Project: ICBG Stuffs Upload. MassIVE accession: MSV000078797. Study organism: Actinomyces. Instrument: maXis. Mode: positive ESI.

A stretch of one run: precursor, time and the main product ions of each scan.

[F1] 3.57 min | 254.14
45.99 23%
47.73 22%
50.33 20%
50.98 24%
51.61 24%
103.66 21%
116.18 21%
133.07 23%
136.05 27%
141.31 25%
145.06 28%
149.91 25%
152.96 24%
153.64 29%
155.09 27%
159.04 21%
176.08 25%
180.92 35%
186.43 27%
189.10 24%
191.09 42%
198.92 88%
199.93 22%
200.92 22%
203.94 26%
205.99 22%
208.92 20%
216.94 45%
217.95 25%
234.95 100%
234.99 48%
235.94 45%
236.94 33%
237.57 21%
248.93 22%
250.87 20%

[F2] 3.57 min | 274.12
88.50 19%
94.66 18%
107.24 18%
128.37 15%
138.95 16%
152.95 19%
162.93 20%
163.07 16%
164.93 19%
166.19 22%
169.06 22%
177.39 24%
177.91 17%
184.09 38%
187.42 16%
194.92 24%
198.93 45%
198.96 20%
200.95 25%
208.77 16%
208.93 29%
210.95 16%
213.91 16%
216.94 36%
217.89 24%
220.22 24%
221.94 21%
228.11 19%
233.90 20%
234.91 21%
234.95 100%
237.85 26%
242.91 22%
252.96 23%
262.93 16%
269.91 19%

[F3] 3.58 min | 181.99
97.95 35%
97.97 23%
106.97 43%
110.01 45%
115.97 88%
116.93 38%
122.95 53%
124.97 13%
125.23 8%
133.98 49%
134.47 34%
134.94 100%
138.97 38%
139.95 32%
141.65 49%
142.98 38%
145.95 36%
151.99 36%
154.95 39%
156.96 42%
163.98 53%
164.46 33%
165.09 35%
166.97 46%
174.97 36%
175.99 25%
176.92 22%

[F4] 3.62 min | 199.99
46.20 27%
54.49 25%
55.70 23%
93.07 19%
95.08 23%
99.01 29%
104.97 29%
106.32 21%
106.96 32%
120.94 32%
120.95 59%
121.96 68%
122.28 19%
122.96 26%
125.01 25%
131.97 30%
138.96 56%
139.96 28%
140.96 100%
147.96 22%
152.39 20%
152.96 28%
156.96 54%
157.96 22%
158.97 33%
166.88 20%
166.94 32%
171.46 30%
174.97 52%
175.00 65%
176.51 26%
176.98 54%
178.97 24%
192.98 23%
194.90 25%
194.99 28%

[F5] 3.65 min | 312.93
59.29 29%
111.12 29%
164.71 32%
185.06 24%
202.13 35%
203.09 28%
214.43 40%
214.93 29%
219.86 33%
232.94 39%
243.13 26%
246.90 19%
254.89 29%
258.91 36%
259.13 24%
259.89 19%
260.90 33%
264.91 24%
267.91 47%
269.93 34%
273.89 38%
274.88 20%
276.91 100%
276.94 33%
277.90 36%
278.89 23%
279.82 28%
286.89 33%
288.91 33%
290.90 39%
292.89 40%
293.41 56%
294.92 52%
296.93 36%
301.64 12%
312.93 30%

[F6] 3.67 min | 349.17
96.85 36%
124.47 43%
141.09 29%
163.08 57%
165.06 28%
165.08 27%
167.01 28%
175.07 39%
199.06 38%
200.94 27%
202.10 38%
212.10 33%
219.09 30%
221.13 29%
240.09 54%
243.07 38%
244.09 66%
252.12 26%
252.91 26%
257.09 28%
258.09 39%
258.13 26%
259.15 33%
275.15 30%
296.40 28%
299.13 31%
301.13 48%
301.18 30%
302.14 56%
308.40 30%
316.14 100%
316.19 33%
317.15 28%
318.16 39%
337.88 36%
349.18 49%

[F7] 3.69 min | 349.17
96.08 44%
114.09 24%
141.10 47%
172.07 21%
175.07 28%
176.08 25%
191.05 21%
203.06 25%
205.08 22%
206.08 27%
221.08 20%
227.97 21%
240.09 35%
240.09 20%
242.10 27%
243.08 21%
244.09 22%
246.12 27%
254.08 21%
259.11 29%
270.11 57%
272.12 28%
283.12 31%
286.10 20%
287.14 54%
288.14 22%
298.12 31%
300.14 22%
301.12 43%
301.16 20%
302.13 48%
316.14 63%
317.15 49%
318.15 28%
332.14 24%
349.18 100%

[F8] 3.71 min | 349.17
54.07 28%
121.67 28%
151.08 28%
158.07 30%
158.39 34%
187.08 51%
189.06 34%
191.07 46%
192.07 34%
204.06 29%
204.67 29%
205.07 38%
227.08 28%
244.08 28%
256.10 46%
258.10 40%
260.62 32%
268.23 31%
270.11 63%
284.13 28%
284.16 36%
286.11 35%
287.11 52%
298.12 65%
300.12 43%
300.14 28%
301.12 59%
303.14 39%
316.14 88%
317.16 30%
318.17 31%
319.16 65%
327.88 29%
329.89 39%
347.15 33%
349.17 100%

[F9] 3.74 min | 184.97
45.47 23%
88.95 49%
90.30 23%
97.96 12%
104.96 17%
106.95 38%
106.97 16%
113.95 32%
115.97 25%
116.47 36%
116.94 36%
120.94 27%
124.98 60%
131.00 22%
132.63 23%
133.98 100%
134.48 35%
134.62 11%
134.94 21%
134.98 33%
136.41 25%
136.94 30%
138.03 6%
138.96 30%
140.98 21%
142.99 39%
143.49 33%
144.17 12%
145.95 27%
146.96 30%
150.94 33%
152.95 56%
158.97 29%
165.95 33%
166.96 26%
174.99 39%

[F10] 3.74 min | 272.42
45.12 26%
108.02 35%
114.09 31%
114.96 37%
116.93 39%
120.08 32%
120.96 37%
138.96 26%
152.95 29%
158.93 43%
161.90 28%
164.01 19%
170.94 27%
174.98 36%
175.83 9%
176.90 36%
177.06 37%
180.92 29%
187.91 11%
193.06 43%
198.93 26%
200.95 41%
201.01 30%
208.93 41%
216.94 100%
221.86 48%
228.88 28%
228.94 42%
234.95 60%
242.90 49%
244.93 28%
252.96 21%
254.92 35%

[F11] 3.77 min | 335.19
129.07 26%
131.01 24%
147.08 26%
152.27 28%
157.06 26%
165.07 28%
165.10 25%
188.08 32%
189.08 34%
191.08 36%
191.10 30%
193.08 25%
203.10 27%
218.10 34%
226.14 35%
231.12 25%
235.13 32%
242.12 28%
243.10 28%
256.14 30%
258.90 24%
259.14 28%
266.13 31%
268.91 30%
277.39 43%
290.18 27%
298.18 26%
300.90 30%
312.93 29%
313.94 26%
318.19 26%
323.38 28%
326.37 26%
333.16 30%
333.19 28%
335.19 100%

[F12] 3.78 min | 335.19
45.76 38%
83.32 34%
84.45 37%
116.98 37%
118.08 34%
129.07 72%
165.09 33%
172.08 34%
173.12 38%
175.09 32%
176.09 33%
177.09 51%
188.07 34%
202.09 35%
203.10 33%
204.07 40%
205.11 51%
216.89 33%
218.11 84%
220.13 61%
228.10 35%
229.99 43%
240.10 53%
245.11 35%
246.36 42%
275.14 62%
276.12 34%
279.41 35%
289.15 51%
291.90 49%
294.91 76%
297.89 38%
298.90 42%
317.19 47%
333.18 84%
335.20 100%

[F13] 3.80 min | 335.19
94.06 44%
94.23 34%
106.78 44%
111.09 37%
117.06 37%
117.08 37%
122.07 35%
128.21 34%
129.06 44%
153.11 37%
157.04 50%
159.08 35%
163.07 43%
165.09 67%
176.08 34%
179.10 36%
190.09 38%
191.10 57%
193.09 35%
204.10 92%
205.88 37%
207.10 34%
214.08 42%
216.10 37%
220.13 34%
228.09 34%
256.13 34%
257.63 44%
271.41 34%
272.11 43%
276.90 71%
286.91 35%
318.18 47%
333.18 64%
335.19 100%
335.24 37%

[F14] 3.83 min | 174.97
49.39 27%
50.21 30%
54.05 24%
62.23 28%
62.57 33%
63.37 20%
63.79 20%
71.85 24%
88.96 27%
97.90 19%
102.96 36%
104.96 27%
106.96 29%
115.97 31%
116.94 19%
118.93 25%
119.10 30%
119.57 15%
120.94 21%
122.95 21%
133.99 37%
137.94 25%
138.95 94%
140.96 19%
156.96 43%
157.96 28%
158.98 30%
160.99 39%
161.05 9%
162.98 11%
163.96 31%
174.94 22%
174.98 100%
175.11 20%
175.26 10%

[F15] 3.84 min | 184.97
83.82 17%
88.96 21%
90.95 22%
97.96 46%
98.01 15%
98.47 23%
99.96 25%
104.97 17%
106.97 24%
112.02 23%
114.96 17%
115.97 54%
116.97 21%
118.94 19%
120.95 24%
124.97 100%
125.02 16%
125.47 20%
125.98 23%
130.05 25%
130.97 20%
133.98 51%
134.48 18%
134.94 38%
136.54 21%
136.94 18%
138.48 17%
138.97 26%
142.98 54%
143.48 19%
145.95 24%
156.97 17%
159.91 15%
170.97 18%
174.97 17%
176.97 22%

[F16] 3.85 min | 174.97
45.84 26%
46.07 15%
53.90 23%
82.99 27%
88.96 22%
89.95 28%
97.99 21%
106.96 42%
115.01 20%
116.47 6%
116.94 26%
118.92 20%
120.28 14%
120.94 21%
120.97 13%
121.96 21%
122.41 7%
124.98 32%
127.15 24%
133.39 17%
133.98 30%
134.15 5%
134.48 17%
134.94 5%
134.98 17%
136.98 26%
138.95 100%
140.96 23%
142.98 43%
148.94 17%
152.97 26%
154.99 15%
156.96 23%
158.96 24%
160.90 14%
174.97 49%

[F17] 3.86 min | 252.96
123.20 9%
138.96 12%
140.91 12%
154.65 10%
160.05 17%
165.90 12%
167.91 13%
167.93 13%
168.92 9%
174.97 9%
174.99 16%
175.05 12%
180.92 22%
181.92 9%
184.98 10%
185.91 12%
186.90 10%
191.94 12%
195.92 11%
198.92 84%
199.92 13%
200.91 12%
202.41 17%
208.93 12%
216.26 16%
216.88 14%
216.94 34%
217.94 10%
218.93 14%
231.93 11%
232.92 9%
234.95 100%
235.96 11%
236.94 14%
236.99 12%
252.95 17%

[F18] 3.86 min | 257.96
50.36 36%
62.19 32%
99.79 49%
100.95 31%
105.06 37%
116.93 29%
120.96 25%
128.11 29%
133.98 52%
134.94 30%
136.71 31%
138.05 32%
138.97 34%
152.95 31%
169.91 28%
181.97 44%
188.05 39%
194.93 34%
198.93 31%
199.91 29%
200.93 23%
206.90 31%
217.92 31%
218.95 28%
233.12 25%
234.85 31%
234.95 100%
235.43 38%
235.95 20%
236.95 25%
239.93 31%
245.12 23%
252.96 31%
253.95 37%
255.95 34%
258.17 28%

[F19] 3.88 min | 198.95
52.97 19%
91.06 15%
96.94 22%
97.97 18%
101.96 16%
109.00 24%
109.40 17%
116.93 17%
117.06 18%
118.29 21%
119.98 18%
120.95 54%
122.95 27%
124.95 19%
131.86 19%
134.94 32%
136.72 16%
138.95 100%
139.45 16%
140.78 18%
140.96 80%
151.94 15%
155.94 19%
156.63 18%
156.96 48%
157.98 19%
158.97 24%
159.00 20%
164.96 19%
166.96 15%
170.96 16%
173.93 15%
174.97 84%
175.98 17%
176.98 23%
194.91 17%

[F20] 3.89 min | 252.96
51.35 18%
79.28 16%
84.99 26%
106.34 21%
112.54 17%
117.55 17%
120.96 15%
122.66 19%
128.05 16%
156.98 16%
168.92 17%
174.98 18%
179.94 18%
184.94 17%
198.93 59%
199.48 17%
199.93 23%
200.93 16%
206.89 20%
208.97 22%
210.93 16%
216.45 16%
216.94 100%
217.93 16%
219.39 15%
230.93 23%
232.86 19%
232.94 19%
234.94 84%
235.00 16%
235.80 17%
235.95 18%
236.95 39%
248.94 20%
252.94 43%
253.02 21%

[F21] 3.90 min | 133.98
97.95 51%
115.97 78%
116.85 38%
116.93 69%
120.94 31%
124.97 40%
125.98 100%
133.98 83%

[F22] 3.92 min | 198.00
50.14 17%
50.82 17%
56.25 21%
58.07 23%
65.52 19%
67.56 18%
78.33 17%
109.21 18%
109.52 16%
110.01 15%
113.55 22%
116.94 17%
116.99 17%
119.48 22%
120.02 19%
120.93 15%
120.95 20%
121.95 16%
122.95 38%
125.30 17%
134.94 37%
138.95 100%
140.95 15%
140.97 19%
152.95 20%
156.96 28%
157.96 19%
158.97 29%
159.96 17%
162.96 17%
172.97 21%
173.92 21%
174.98 45%
175.97 15%
176.97 32%
193.98 20%

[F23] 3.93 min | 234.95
53.21 30%
56.51 20%
73.94 7%
105.29 43%
120.92 27%
126.13 9%
132.95 29%
134.94 41%
139.25 29%
152.53 34%
154.87 20%
156.97 26%
163.97 43%
169.94 31%
174.99 36%
178.93 25%
180.92 33%
191.71 30%
194.93 26%
198.93 100%
199.92 24%
200.92 29%
206.93 28%
208.92 32%
209.93 24%
213.94 29%
214.02 7%
214.46 28%
216.93 14%
218.94 18%
234.94 64%

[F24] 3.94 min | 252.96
48.50 25%
100.33 30%
120.39 17%
120.95 16%
138.96 13%
140.94 17%
151.35 19%
152.95 17%
154.34 18%
166.97 15%
168.92 13%
174.90 17%
181.97 17%
182.45 15%
183.91 18%
188.74 16%
194.91 27%
196.93 15%
198.93 30%
199.91 17%
200.93 17%
200.96 17%
208.92 13%
209.02 17%
216.94 27%
217.00 17%
218.93 17%
231.43 22%
234.88 15%
234.95 100%
234.99 20%
235.93 19%
236.95 34%
239.94 22%
252.62 17%
252.95 26%

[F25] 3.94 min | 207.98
45.43 52%
104.96 37%
112.20 23%
121.95 22%
121.98 33%
122.95 31%
123.71 16%
124.96 28%
125.98 28%
132.90 38%
134.94 36%
136.96 52%
137.07 39%
138.97 35%
140.96 35%
148.94 28%
151.00 31%
158.97 23%
161.96 38%
163.05 28%
168.92 20%
174.94 32%
174.98 100%
190.95 25%
191.94 27%
194.91 40%
205.05 24%

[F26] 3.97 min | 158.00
47.05 28%
97.95 19%
100.93 37%
115.97 100%
120.94 37%
124.97 83%
126.05 37%
133.98 43%
134.94 45%
139.96 8%
142.98 46%
143.66 19%
152.96 31%

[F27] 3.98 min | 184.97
51.00 30%
88.96 33%
97.95 25%
97.99 20%
98.96 19%
100.06 16%
101.95 24%
107.74 17%
115.92 18%
115.97 45%
116.94 28%
116.96 17%
117.59 15%
124.97 63%
125.93 20%
125.97 20%
126.25 14%
126.69 12%
133.98 100%
134.03 20%
134.48 28%
134.94 25%
138.95 16%
142.98 77%
143.98 30%
148.94 33%
152.95 18%
153.95 18%
154.90 16%
155.95 20%
156.97 24%
162.97 17%
174.97 21%
178.91 15%
182.90 14%
185.00 17%

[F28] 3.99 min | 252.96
46.81 26%
63.73 25%
83.47 19%
86.86 16%
97.99 20%
133.90 17%
138.97 25%
150.01 22%
164.46 22%
164.96 15%
168.92 16%
172.19 16%
174.99 17%
177.91 22%
178.00 16%
178.93 16%
180.92 35%
185.93 18%
190.92 17%
195.05 18%
198.93 45%
198.95 17%
214.93 18%
216.93 56%
217.93 16%
218.94 16%
221.92 19%
229.91 21%
230.93 15%
234.39 27%
234.95 100%
235.96 21%
236.59 21%
236.95 32%
238.92 27%
252.95 45%

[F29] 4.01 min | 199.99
74.32 30%
75.30 30%
76.41 18%
93.08 32%
107.00 23%
113.96 27%
116.93 20%
120.95 39%
121.95 17%
122.95 80%
134.95 22%
138.96 85%
139.96 23%
140.75 26%
140.96 69%
141.97 20%
144.96 35%
154.28 22%
156.96 49%
156.96 46%
156.97 25%
157.96 30%
158.97 46%
164.95 28%
166.95 16%
168.96 20%
174.94 31%
174.98 51%
175.97 20%
176.98 100%
177.01 30%
177.97 26%
178.99 28%
192.99 24%
194.91 27%
194.99 35%

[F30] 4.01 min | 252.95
46.36 21%
63.28 7%
66.46 17%
100.99 10%
132.97 20%
134.94 19%
156.98 23%
168.59 19%
168.92 14%
175.51 12%
178.92 9%
180.92 28%
183.91 9%
185.57 13%
192.35 14%
194.07 16%
198.92 39%
199.26 14%
200.92 36%
205.41 25%
208.07 10%
208.92 21%
211.17 12%
212.13 20%
212.91 17%
216.93 17%
216.94 44%
217.94 18%
217.97 16%
218.93 17%
226.28 14%
229.90 23%
234.95 100%
234.99 15%
248.94 17%
252.95 33%
